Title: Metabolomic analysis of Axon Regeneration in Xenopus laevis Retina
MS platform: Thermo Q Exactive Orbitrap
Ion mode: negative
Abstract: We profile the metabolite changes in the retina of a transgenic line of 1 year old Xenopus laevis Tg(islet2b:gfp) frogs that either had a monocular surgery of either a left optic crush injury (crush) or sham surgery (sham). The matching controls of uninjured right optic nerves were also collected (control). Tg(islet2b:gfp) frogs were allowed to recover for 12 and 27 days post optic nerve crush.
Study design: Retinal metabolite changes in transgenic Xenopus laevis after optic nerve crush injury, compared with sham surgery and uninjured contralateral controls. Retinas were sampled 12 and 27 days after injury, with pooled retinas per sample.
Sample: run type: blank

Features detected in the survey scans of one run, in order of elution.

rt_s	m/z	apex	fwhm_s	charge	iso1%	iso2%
256	90.2879	3.2e4	18	-	-	-
256	90.2958	3.1e4	46	-	-	-
256	89.9505	3.1e4	25	-	-	-
256	91.2594	3.0e4	33	-	-	-
258	172.1473	4.3e4	38	-	-	-
258	90.6294	3.4e4	23	-	-	-
258	90.5872	3.3e4	36	-	-	-
258	90.2661	3.3e4	18	-	-	-
258	90.5366	3.1e4	30	-	-	-
258	90.4831	3.1e4	41	-	-	-
258	90.7386	3.1e4	30	-	-	-
258	90.5670	3.1e4	46	-	-	-
258	90.7081	3.0e4	23	-	-	-
258	90.2909	3.0e4	20	-	-	-
261	180.9723	4.5e4	41	-	-	-
261	128.0341	4.0e4	33	-	-	-
261	90.1120	3.1e4	33	-	-	-
261	90.4419	3.1e4	23	-	-	-
263	232.7635	4.5e4	20	-	-	-
263	90.7173	3.3e4	23	-	-	-
263	90.7625	3.1e4	15	-	-	-
263	90.4158	2.9e4	25	-	-	-
266	90.9651	4.4e4	15	-	-	-
266	90.9590	4.0e4	58	-	-	-
266	90.6414	3.1e4	33	-	-	-
266	90.3148	2.9e4	23	-	-	-
268	90.2600	3.2e4	30	-	-	-
268	90.5133	3.1e4	36	-	-	-
268	90.4344	3.1e4	28	-	-	-
268	90.3327	3.1e4	20	-	-	-
268	90.3268	3.1e4	15	-	-	-
268	90.4671	3.1e4	28	-	-	-
268	90.6822	3.0e4	25	-	-	-
268	90.3722	3.0e4	20	-	-	-
268	90.7031	3.0e4	20	-	-	-
268	90.7342	3.0e4	18	-	-	-
271	109.0395	4.0e4	18	-	-	-
271	101.0230	3.9e4	25	-	-	-
271	90.3217	3.3e4	25	-	-	-
271	90.5791	3.3e4	31	-	-	-
271	90.0159	3.3e4	20	-	-	-
271	90.6564	3.3e4	25	-	-	-
271	90.6360	3.2e4	18	-	-	-
271	90.5688	3.2e4	15	-	-	-
271	90.0835	3.2e4	23	-	-	-
271	90.3912	3.1e4	20	-	-	-
271	90.3103	3.1e4	30	-	-	-
271	89.9240	3.1e4	25	-	-	-
271	90.4936	3.1e4	20	-	-	-
271	90.3396	3.1e4	15	-	-	-
271	89.9727	3.1e4	15	-	-	-
271	90.1370	3.1e4	18	-	-	-
271	90.1286	3.0e4	20	-	-	-
271	90.6900	3.0e4	20	-	-	-
271	89.9542	3.0e4	20	-	-	-
271	90.1874	3.0e4	25	-	-	-
271	90.2972	3.0e4	25	-	-	-
271	90.3357	3.0e4	20	-	-	-
271	89.8920	3.0e4	18	-	-	-
271	90.6748	3.0e4	18	-	-	-
271	90.3243	3.0e4	15	-	-	-
271	90.0015	3.0e4	18	-	-	-
271	90.0366	2.9e4	18	-	-	-
271	90.1506	2.9e4	20	-	-	-
271	90.5725	2.9e4	25	-	-	-
271	90.2098	2.9e4	15	-	-	-
271	90.0986	2.9e4	23	-	-	-
273	189.0161	4.0e4	20	-	-	-
273	87.7010	3.6e4	31	-	-	-
273	90.5628	3.2e4	30	-	-	-
273	90.6785	3.2e4	25	-	-	-
273	90.1333	3.1e4	36	-	-	-
273	90.5521	3.1e4	20	-	-	-
273	89.9178	3.1e4	18	-	-	-
273	90.2442	3.1e4	15	-	-	-
273	90.3170	3.0e4	20	-	-	-
273	89.9067	3.0e4	20	-	-	-
273	90.2803	3.0e4	25	-	-	-
273	90.2135	3.0e4	25	-	-	-
273	90.1926	3.0e4	18	-	-	-
273	90.3453	3.0e4	23	-	-	-
273	90.1271	3.0e4	25	-	-	-
273	90.6924	2.9e4	25	-	-	-
273	90.0525	2.9e4	18	-	-	-
273	89.8829	2.8e4	18	-	-	-
273	89.8128	2.8e4	18	-	-	-
273	90.4881	2.8e4	25	-	-	-
273	90.7701	2.8e4	20	-	-	-
276	90.7490	3.7e4	18	-	-	-
276	90.1701	3.4e4	23	-	-	-
279	381.1599	4.5e4	31	-	-	-
279	222.0799	4.5e4	20	-	-	-
279	789.2840	4.4e4	20	-	-	-
279	174.0875	4.4e4	15	-	-	-
281	297.8689	4.5e4	25	-	-	-
286	445.6752	3.9e4	23	-	-	-
286	182.8959	3.6e4	13	-	-	-
286	182.9879	3.5e4	10	-	-	-
286	219.8450	3.3e4	23	-	-	-
286	860.8912	2.7e4	18	-	-	-
289	299.8660	4.5e4	25	-	-	-
289	90.9526	3.9e4	15	-	-	-
289	197.8138	3.8e4	38	-	-	-
289	91.0899	3.6e4	10	-	-	-
294	162.8416	4.0e4	25	-	-	-
294	208.8368	3.7e4	13	-	-	-
294	409.6559	2.7e4	18	-	-	-
294	209.0614	2.2e4	10	-	-	-
294	197.8149	1.9e4	13	-	-	-
294	417.6441	1.6e4	20	-	-	-
294	172.0956	1.6e4	15	-	-	-
294	216.9367	1.4e4	15	-	-	-
294	172.0647	1.3e4	15	-	-	-
294	218.9341	1.0e4	15	-	-	-
299	254.1245	9.9e3	30	-	-	-
299	172.0796	8.0e3	22	-	-	-
301	87.6960	1.4e4	13	-	-	-
301	418.6053	1.2e4	25	-	-	-
301	197.8339	1.0e4	25	-	-	-
301	149.9497	1.0e4	25	-	-	-
307	134.8935	4.1e4	15	-	-	-
307	144.9224	2.6e4	17	-	-	-
307	136.8906	1.7e4	15	-	-	-
308	112.9822	1.1e4	20	-	-	-
308	172.0650	1.1e4	15	-	-	-
308	160.8217	9.5e3	17	-	-	-
308	195.7841	8.8e3	14	-	-	-
308	197.7807	8.6e3	14	-	-	-
308	162.8182	8.3e3	17	-	-	-
308	150.8857	7.6e3	16	-	-	-
308	193.9179	7.2e3	15	-	-	-
308	160.8957	7.2e3	14	-	-	-
308	172.1105	7.1e3	14	-	-	-
308	162.8938	7.0e3	16	-	-	-
308	173.9942	6.7e3	20	-	-	-
308	132.8516	5.1e3	20	-	-	-
308	160.9818	4.9e3	21	-	-	-
311	164.8384	1.4e4	17	-	-	-
311	248.8869	1.4e4	18	-	-	-
311	135.9118	1.1e4	19	-	-	-
311	182.8993	9.5e3	22	-	-	-
311	160.9534	8.9e3	14	-	-	-
311	191.9282	8.4e3	24	-	-	-
311	166.9234	7.7e3	29	-	-	-
311	248.9731	7.2e3	31	-	-	-
311	125.8831	7.1e3	31	-	-	-
311	263.9574	6.8e3	48	-	-	-
311	183.0040	6.7e3	26	-	-	-
311	186.8829	6.2e3	10	-	-	-
311	137.9089	5.9e3	15	-	-	-
311	160.8198	5.6e3	23	-	-	-
311	325.1841	5.2e3	25	-	-	-
311	162.8286	4.5e3	12	-	-	-
311	243.7550	4.1e3	20	-	-	-
311	236.9293	3.9e3	20	-	-	-
314	162.8349	3.6e4	10	-	-	-
314	132.8688	3.1e4	12	-	-	-
314	156.0558	2.5e4	14	-	-	-
314	195.8048	2.1e4	12	-	-	-
314	91.0269	1.8e4	15	-	-	-
314	194.9146	9.7e3	23	-	-	-
314	227.8322	6.6e3	14	-	-	-
314	241.7578	5.8e3	16	-	-	-
314	172.8702	4.3e3	16	-	-	-
316	160.8376	4.5e4	12	-	-	-
316	162.8350	4.4e4	16	-	-	-
316	162.8417	3.8e4	25	-	-	-
316	91.0136	3.5e4	17	-	-	-
316	104.9526	3.5e4	14	-	-	-
316	94.9238	3.2e4	12	-	-	-
316	199.7996	3.2e4	14	-	-	-
316	126.8799	3.0e4	34	-	-	-
316	217.8596	2.9e4	14	-	-	-
316	305.9632	2.9e4	14	-	-	-
316	307.9607	2.4e4	16	-	-	-
316	248.9604	2.2e4	14	-	-	-
316	279.8665	2.2e4	14	-	-	-
316	144.9764	2.0e4	14	-	-	-
316	238.8580	1.8e4	14	-	-	-
316	195.8163	1.7e4	10	-	-	-
316	139.0009	1.4e4	12	-	-	-
316	236.0868	1.4e4	16	-	-	-
316	164.8317	1.3e4	18	-	-	-
316	180.8776	1.3e4	12	-	-	-
316	162.8335	1.2e4	22	-	-	-
316	174.8641	1.2e4	19	-	-	-
316	309.9582	1.1e4	11	-	-	-
316	119.9458	1.0e4	16	-	-	-
316	229.8838	1.0e4	11	-	-	-
316	247.8900	9.5e3	18	-	-	-
316	121.0032	8.7e3	20	-	-	-
316	193.9261	8.7e3	26	-	-	-
316	152.8827	8.3e3	18	-	-	-
316	383.1570	8.2e3	36	-	-	-
316	159.8778	7.0e3	16	-	-	-
316	237.8610	6.5e3	31	-	-	-
316	264.1354	6.5e3	13	-	-	-
316	168.8747	6.3e3	20	-	-	-
316	117.9276	6.1e3	14	-	-	-
316	167.8355	6.0e3	11	-	-	-
316	115.0026	5.0e3	14	-	-	-
316	265.1477	5.0e3	13	-	-	-
316	108.9008	4.8e3	14	-	-	-
319	352.0725	6.5e3	21	-	-	-
319	300.0965	6.3e3	30	-	-	-
319	210.0709	5.0e3	25	-	-	-
321	336.0777	2.4e4	19	-	-	-
321	386.0745	1.8e4	19	1	28	-
321	208.9872	5.0e3	31	-	-	-
323	285.9085	1.3e4	27	-	-	-
323	421.2265	9.1e3	26	-	-	-
323	362.9696	3.8e3	26	-	-	-
323	231.8180	3.2e3	18	-	-	-
323	82.9778	2.8e3	8	-	-	-
323	287.0780	2.8e3	16	-	-	-
323	308.9979	2.5e3	26	-	-	-
323	259.9628	2.3e3	33	-	-	-
327	68.9944	1.9e4	25	-	-	-
327	344.9789	8.9e3	20	-	-	-
327	258.9845	8.5e3	12	-	-	-
327	312.9728	3.4e3	32	-	-	-
329	134.8935	1.8e4	8	-	-	-
329	164.8390	4.0e3	12	-	-	-
329	96.9863	3.5e3	22	-	-	-
329	311.1687	3.2e3	10	-	-	-
331	179.9020	2.8e4	13	-	-	-
331	94.9238	2.7e4	9	-	-	-
331	90.9795	1.1e4	14	-	-	-
331	118.0035	7.9e3	46	-	-	-
331	167.8358	5.0e3	15	-	-	-
331	169.8328	4.7e3	12	-	-	-
331	132.8257	3.2e3	42	-	-	-
331	318.0870	2.6e3	22	-	-	-
331	144.0556	2.6e3	25	-	-	-
333	116.9273	4.4e4	9	-	-	-
333	160.8378	3.6e4	16	-	-	-
333	224.8030	3.6e4	25	-	-	-
333	104.9526	3.4e4	21	-	-	-
333	183.8476	3.2e4	7	-	-	-
333	227.7935	3.0e4	11	1	17	-
333	170.8324	2.5e4	9	-	-	-
333	172.0833	2.5e4	18	-	-	-
333	185.8447	2.0e4	9	-	-	-
333	105.9592	1.9e4	21	-	-	-
333	168.8354	1.8e4	9	-	-	-
333	144.9764	1.7e4	9	-	-	-
333	172.8293	1.7e4	9	-	-	-
333	226.8011	1.6e4	20	-	-	-
333	208.9340	1.6e4	12	-	-	-
333	184.8858	1.3e4	10	-	-	-
333	148.9054	1.3e4	10	-	-	-
333	160.9145	1.1e4	18	-	-	-
333	162.8431	1.1e4	9	-	-	-
333	142.9807	9.6e3	18	-	-	-
333	126.9036	8.7e3	13	-	-	-
333	172.0933	8.4e3	9	-	-	-
333	162.9115	8.1e3	11	-	-	-
333	242.9433	7.8e3	39	-	-	-
333	110.9988	7.5e3	38	-	-	-
333	210.9312	6.9e3	11	-	-	-
333	212.8342	6.4e3	9	-	-	-
333	172.0266	6.1e3	7	-	-	-
333	186.8828	6.0e3	15	-	-	-
333	232.7637	5.9e3	12	-	-	-
333	208.0589	5.9e3	12	-	-	-
333	230.7659	5.2e3	10	-	-	-
333	298.0963	5.0e3	18	-	-	-
333	211.0582	4.9e3	15	-	-	-
333	214.8324	4.8e3	12	-	-	-
333	115.0025	3.7e3	14	-	-	-
333	87.0074	3.6e3	14	-	-	-
333	172.0965	3.2e3	18	-	-	-
333	218.8736	3.2e3	16	-	-	-
333	250.8839	2.8e3	23	-	-	-
333	284.0807	2.8e3	18	-	-	-
333	159.9565	2.4e3	18	-	-	-
333	119.9748	2.3e3	20	-	-	-
337	135.9699	3.0e4	13	-	-	-
337	218.9629	8.4e3	52	-	-	-
337	328.1277	6.8e3	43	-	-	-
337	126.9038	6.3e3	6	-	-	-
337	142.9088	4.0e3	30	-	-	-
337	227.9663	3.1e3	20	-	-	-
337	158.0714	2.2e3	20	-	-	-
339	197.9625	4.7e3	34	-	-	-
339	140.9117	4.2e3	24	-	-	-
339	172.9571	2.7e3	22	-	-	-
339	113.0165	1.8e3	21	-	-	-
339	249.0991	1.7e3	25	-	-	-
339	387.0259	1.2e3	19	-	-	-
341	208.0694	4.1e3	24	-	-	-
341	172.1105	2.9e3	22	-	-	-
341	254.1065	2.5e3	10	-	-	-
341	256.9590	2.2e3	20	-	-	-
341	112.9723	1.6e3	16	-	-	-
341	391.1889	1.4e3	35	-	-	-
341	83.9739	1.0e3	14	-	-	-
343	84.9498	3.8e4	17	-	-	-
343	173.0842	3.5e4	8	-	-	-
343	127.0001	3.1e4	16	-	-	-
343	238.9313	3.1e4	10	-	-	-
343	134.8667	3.0e4	10	-	-	-
343	134.8613	2.9e4	10	-	-	-
343	231.0706	2.6e4	12	1	12	-
343	129.9747	2.4e4	12	-	-	-
343	150.9405	2.4e4	8	-	-	-
343	148.9055	2.4e4	27	-	-	-
343	246.8048	2.1e4	49	1	22	36
343	258.9158	2.0e4	23	-	-	-
343	316.9477	1.9e4	8	-	-	-
343	178.8146	1.8e4	20	-	-	-
343	172.9404	1.8e4	18	-	-	-
343	257.9189	1.5e4	25	-	-	-
343	136.8640	1.4e4	26	-	-	-
343	226.9656	1.4e4	67	-	-	-
343	156.8726	1.2e4	18	-	-	-
343	306.9191	1.2e4	10	-	-	-
343	228.9025	1.2e4	16	-	-	-
343	176.8165	1.2e4	12	-	-	-
343	182.0218	1.1e4	16	-	-	-
343	240.9284	1.1e4	10	-	-	-
343	162.9019	1.1e4	43	-	-	-
343	114.9350	1.0e4	8	-	-	-
343	192.0506	9.5e3	10	-	-	-
343	254.1243	9.3e3	19	-	-	-
343	152.9376	8.3e3	8	-	-	-
343	161.8643	7.6e3	12	-	-	-
343	167.9309	7.4e3	12	-	-	-
343	244.0955	6.9e3	17	-	-	-
343	230.8995	6.6e3	10	-	-	-
343	384.9354	6.3e3	10	-	-	-
343	326.9033	6.2e3	19	-	-	-
343	294.9533	5.7e3	17	-	-	-
343	330.9635	5.5e3	8	-	-	-
343	196.9463	5.3e3	28	-	-	-
343	325.9063	5.2e3	20	-	-	-
343	374.9064	5.1e3	8	-	-	-
343	182.8736	5.0e3	16	-	-	-
343	200.0689	5.0e3	33	-	-	-
343	222.7900	5.0e3	8	-	-	-
343	254.7624	5.0e3	8	-	-	-
343	188.8968	5.0e3	12	-	-	-
343	184.0189	4.6e3	18	-	-	-
343	134.9059	4.6e3	19	-	-	-
343	164.9466	4.6e3	49	-	-	-
343	134.0460	4.2e3	8	-	-	-
343	308.9161	4.0e3	12	-	-	-
343	296.8902	3.9e3	16	-	-	-
343	190.8938	3.7e3	10	-	-	-
343	297.9590	3.7e3	19	-	-	-
343	116.9332	3.7e3	10	-	-	-
343	240.9813	3.7e3	36	-	-	-
343	315.8774	3.4e3	14	-	-	-
343	272.9316	3.3e3	18	-	-	-
343	146.0448	3.2e3	12	-	-	-
343	316.8744	3.2e3	19	-	-	-
343	340.9190	3.1e3	12	-	-	-
343	218.9284	3.1e3	23	-	-	-
343	271.9346	2.9e3	25	-	-	-
343	298.8872	2.9e3	8	-	-	-
343	214.0481	2.6e3	10	-	-	-
343	423.2069	2.6e3	22	-	-	-
343	452.9227	2.4e3	43	-	-	-
343	184.9590	2.3e3	22	-	-	-
343	156.9113	2.3e3	45	-	-	-
343	201.8210	2.2e3	24	-	-	-
343	310.9309	2.1e3	20	-	-	-
343	254.9167	2.1e3	18	-	-	-
343	224.7882	2.1e3	17	-	-	-
343	246.0925	2.1e3	23	-	-	-
343	287.1513	2.0e3	16	-	-	-
343	124.8978	2.0e3	6	-	-	-
343	362.9410	2.0e3	18	-	-	-
343	332.9218	2.0e3	43	-	-	-
343	384.8619	1.9e3	12	-	-	-
343	137.9656	1.8e3	14	-	-	-
343	133.9296	1.7e3	15	-	-	-
343	182.8096	1.7e3	21	-	-	-
343	91.8757	1.6e3	35	-	-	-
343	339.9219	1.6e3	41	-	-	-
343	300.0003	1.5e3	18	-	-	-
343	393.8936	1.5e3	41	-	-	-
343	206.9880	1.5e3	23	-	-	-
345	134.8671	3.6e4	8	-	-	-
345	155.8697	6.5e3	16	-	-	-
345	132.8721	5.0e3	14	-	-	-
345	132.8516	4.0e3	23	-	-	-
345	158.8737	3.1e3	34	-	-	-
345	121.9119	3.1e3	14	-	-	-
345	158.8696	3.0e3	18	-	-	-
345	100.9036	2.9e3	10	-	-	-
345	146.8908	2.8e3	27	-	-	-
345	151.9471	2.6e3	19	-	-	-
345	97.8974	2.6e3	14	-	-	-
345	127.0138	2.6e3	14	-	-	-
345	341.9849	2.4e3	8	-	-	-
345	224.9982	2.3e3	8	-	-	-
345	200.8711	2.2e3	46	-	-	-
345	293.0066	2.0e3	25	-	-	-
345	157.0096	1.8e3	14	-	-	-
